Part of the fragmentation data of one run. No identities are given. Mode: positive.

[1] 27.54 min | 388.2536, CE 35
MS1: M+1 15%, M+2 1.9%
M 10 to 30%: [372.1689]
Vs over 70%: [371.2220]

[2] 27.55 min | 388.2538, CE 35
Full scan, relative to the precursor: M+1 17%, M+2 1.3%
M 10 to 30%: [372.3090]
Vs over 70%: [371.2375]

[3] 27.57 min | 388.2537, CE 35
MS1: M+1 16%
M 10 to 30%: [372.2803]
Vs over 70%: [371.1859]

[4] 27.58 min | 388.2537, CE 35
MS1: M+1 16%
M 10 to 30%: [372.2560]
Vs over 70%: [371.1986]

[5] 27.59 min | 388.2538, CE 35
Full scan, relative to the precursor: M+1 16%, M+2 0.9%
M 10 to 30%: [372.2799]
Vs over 70%: [371.1970]

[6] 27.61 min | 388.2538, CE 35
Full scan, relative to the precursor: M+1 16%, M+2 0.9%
M 10 to 30%: [372.2610]
Vs over 70%: [371.2079]

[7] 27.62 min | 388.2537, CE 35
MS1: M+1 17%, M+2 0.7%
M 10 to 30%: [372.1461]
Vs over 70%: [371.2224]

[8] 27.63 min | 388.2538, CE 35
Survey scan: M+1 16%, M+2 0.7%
M 10 to 30%: [372.1539]
Vs over 70%: [371.2077]

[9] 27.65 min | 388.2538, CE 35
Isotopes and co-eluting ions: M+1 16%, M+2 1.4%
M 10 to 30%: [372.2138]
Vs over 70%: [371.1866]

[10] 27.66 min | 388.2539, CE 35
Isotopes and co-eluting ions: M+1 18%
M 10 to 30%: [372.1977]
Vs over 70%: [371.1982]

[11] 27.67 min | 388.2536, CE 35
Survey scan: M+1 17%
M 10 to 30%: [372.2514]
Vs over 70%: [371.2001]

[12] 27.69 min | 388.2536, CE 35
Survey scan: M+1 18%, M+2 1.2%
M 10 to 30%: [372.1830]
Vs over 70%: [371.1887]

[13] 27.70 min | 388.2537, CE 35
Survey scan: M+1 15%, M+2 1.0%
M 10 to 30%: [372.1723]
Vs over 70%: [371.1974]

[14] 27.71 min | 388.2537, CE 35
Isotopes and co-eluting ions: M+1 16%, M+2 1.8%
M 10 to 30%: [372.2491]
Vs over 70%: [371.1562]

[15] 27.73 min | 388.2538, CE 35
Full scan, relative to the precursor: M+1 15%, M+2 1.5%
M 10 to 30%: [372.1875]
Vs over 70%: [371.1336]

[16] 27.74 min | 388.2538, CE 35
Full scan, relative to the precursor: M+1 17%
M 10 to 30%: [372.1505]
Vs over 70%: [371.1949]

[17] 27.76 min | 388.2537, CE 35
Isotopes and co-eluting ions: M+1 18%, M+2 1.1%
M 10 to 30%: [372.3019]
Vs over 70%: [371.1624]

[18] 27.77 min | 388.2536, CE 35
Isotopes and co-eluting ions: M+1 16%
M 10 to 30%: [372.2623]
Vs over 70%: [371.1837]

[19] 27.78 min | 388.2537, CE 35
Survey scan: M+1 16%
M 10 to 30%: [372.1874]
Vs over 70%: [371.2162]

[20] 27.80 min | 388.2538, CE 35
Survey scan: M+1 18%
M 10 to 30%: [372.2880]
Vs over 70%: [371.1787]

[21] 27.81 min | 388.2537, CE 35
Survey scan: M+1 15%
M 10 to 30%: [372.2581]
Vs over 70%: [371.1765]

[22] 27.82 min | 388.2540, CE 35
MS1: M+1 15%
M 10 to 30%: [372.2859]
Vs over 70%: [371.1609]

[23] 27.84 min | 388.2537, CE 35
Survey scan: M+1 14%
M 10 to 30%: [372.2061]
Vs over 70%: [371.2274]

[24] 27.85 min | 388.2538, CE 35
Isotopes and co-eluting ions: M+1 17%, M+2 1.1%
W up to 10%: [372.2749]
Vs over 70%: [371.2551]

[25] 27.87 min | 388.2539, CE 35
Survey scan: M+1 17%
M 10 to 30%: [372.2533]
Vs over 70%: [371.1915]

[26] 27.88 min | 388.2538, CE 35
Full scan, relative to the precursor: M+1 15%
M 10 to 30%: [372.2677]
Vs over 70%: [371.2049]

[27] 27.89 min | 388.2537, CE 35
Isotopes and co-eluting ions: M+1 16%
M 10 to 30%: [372.2746]
Vs over 70%: [371.2254]

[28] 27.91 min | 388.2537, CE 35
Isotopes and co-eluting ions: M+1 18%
M 10 to 30%: [372.1732]
Vs over 70%: [371.1754]

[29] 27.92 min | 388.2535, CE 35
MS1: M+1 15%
M 10 to 30%: [372.2809]
Vs over 70%: [371.2014]

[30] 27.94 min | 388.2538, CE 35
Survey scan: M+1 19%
M 10 to 30%: [372.2873]
Vs over 70%: [371.2080]

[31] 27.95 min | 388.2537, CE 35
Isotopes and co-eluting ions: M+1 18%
M 10 to 30%: [372.1718]
Vs over 70%: [371.1931]

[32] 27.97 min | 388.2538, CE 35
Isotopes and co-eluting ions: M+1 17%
M 10 to 30%: [372.2193]
Vs over 70%: [371.1339]

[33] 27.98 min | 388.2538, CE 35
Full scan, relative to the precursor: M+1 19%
M 10 to 30%: [372.2027]
Vs over 70%: [371.2100]

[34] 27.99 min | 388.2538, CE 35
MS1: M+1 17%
M 10 to 30%: [372.2605]
Vs over 70%: [371.1801]

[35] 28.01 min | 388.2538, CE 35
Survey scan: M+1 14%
M 10 to 30%: [372.1514]
Vs over 70%: [371.1898]

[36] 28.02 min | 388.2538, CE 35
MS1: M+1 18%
M 10 to 30%: [372.1681]
Vs over 70%: [371.2060]

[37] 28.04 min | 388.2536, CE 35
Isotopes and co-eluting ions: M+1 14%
M 10 to 30%: [372.2551]
Vs over 70%: [371.1819]

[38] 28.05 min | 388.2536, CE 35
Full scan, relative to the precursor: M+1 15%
M 10 to 30%: [372.1454]
Vs over 70%: [371.2137]

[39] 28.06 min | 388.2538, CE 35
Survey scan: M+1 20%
M 10 to 30%: [372.1768]
Vs over 70%: [371.2104]

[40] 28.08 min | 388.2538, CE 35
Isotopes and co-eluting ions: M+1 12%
M 10 to 30%: [372.1829]
Vs over 70%: [371.2285]

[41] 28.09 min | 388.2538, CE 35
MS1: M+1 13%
M 10 to 30%: [372.1857]
Vs over 70%: [371.2043]

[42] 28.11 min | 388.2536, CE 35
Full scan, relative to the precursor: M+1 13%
W up to 10%: [372.1705]
Vs over 70%: [371.1983]

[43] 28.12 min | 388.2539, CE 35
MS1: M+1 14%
M 10 to 30%: [372.2798]
Vs over 70%: [371.1909]

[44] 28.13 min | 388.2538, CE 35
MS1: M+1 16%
M 10 to 30%: [372.1599]
Vs over 70%: [371.2052]

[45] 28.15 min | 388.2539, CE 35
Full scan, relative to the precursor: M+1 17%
M 10 to 30%: [372.1617]
Vs over 70%: [371.2021]

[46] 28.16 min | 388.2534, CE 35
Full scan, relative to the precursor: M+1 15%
M 10 to 30%: [372.2626]
Vs over 70%: [371.1580]

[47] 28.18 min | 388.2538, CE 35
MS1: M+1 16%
M 10 to 30%: [372.1202]
Vs over 70%: [371.1970]

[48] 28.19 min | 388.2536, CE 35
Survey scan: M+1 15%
M 10 to 30%: [372.2424]
Vs over 70%: [371.1926]

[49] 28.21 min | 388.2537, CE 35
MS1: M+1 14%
M 10 to 30%: [372.1981]
Vs over 70%: [371.1593]

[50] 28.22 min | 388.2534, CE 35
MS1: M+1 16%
M 10 to 30%: [372.2519]
Vs over 70%: [371.1747]

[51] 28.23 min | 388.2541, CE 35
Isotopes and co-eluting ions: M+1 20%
M 10 to 30%: [372.3288]
Vs over 70%: [371.2621]

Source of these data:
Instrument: LTQ-FT (Thermo Fisher Scientific)
Run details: blank injection
Data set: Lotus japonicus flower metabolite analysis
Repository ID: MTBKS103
